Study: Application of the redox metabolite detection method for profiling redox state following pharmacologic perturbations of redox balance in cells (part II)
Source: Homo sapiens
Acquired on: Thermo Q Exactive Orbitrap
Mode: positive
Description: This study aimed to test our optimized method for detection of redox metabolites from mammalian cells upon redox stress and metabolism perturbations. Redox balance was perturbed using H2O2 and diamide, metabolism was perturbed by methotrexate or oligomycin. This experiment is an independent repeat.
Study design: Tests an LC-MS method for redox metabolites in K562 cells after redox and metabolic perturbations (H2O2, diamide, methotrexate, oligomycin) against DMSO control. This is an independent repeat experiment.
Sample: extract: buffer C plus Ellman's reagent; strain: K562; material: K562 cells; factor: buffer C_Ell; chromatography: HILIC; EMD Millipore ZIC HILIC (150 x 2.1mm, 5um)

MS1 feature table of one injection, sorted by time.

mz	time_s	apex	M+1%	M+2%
82.014	659	8.2e4	-	-
788.612	659	7.9e4	-	-
935.028	659	6.6e4	-	-
532.383	659	6.2e4	-	-
703.572	659	5.8e4	-	-
119.035	659	5.3e4	-	-
545.949	661	5.3e5	-	-
546.998	661	4.7e5	20	17
586.975	661	2.8e5	-	-
137.065	661	2.7e5	-	-
338.174	661	1.5e5	-	-
551.951	661	1.4e5	-	-
491.090	661	8.5e4	-	-
126.999	661	6.8e4	-	-
410.025	661	6.7e4	-	-
434.333	661	5.6e4	-	-
912.002	663	4.2e5	-	-
298.114	663	4.1e5	-	-
212.085	663	1.5e5	-	-
252.997	663	8.9e4	-	-
139.018	663	6.7e4	-	-
129.066	663	6.2e4	-	-
576.408	663	5.4e4	-	-
167.106	663	4.8e4	-	-
176.037	665	5.0e5	-	-
262.050	665	3.3e5	-	-
97.028	665	2.0e5	-	-
319.112	665	1.1e5	-	-
281.098	665	1.1e5	-	-
292.981	665	9.4e4	-	-
502.986	665	7.4e4	-	-
307.032	665	7.2e4	-	-
90.055	665	5.9e4	-	-
409.183	665	5.3e4	-	-
762.588	665	5.2e4	-	-
290.268	665	4.9e4	-	-
567.061	667	3.7e5	-	-
809.009	667	2.6e5	-	-
226.055	667	2.6e5	-	-
184.082	667	2.2e5	-	-
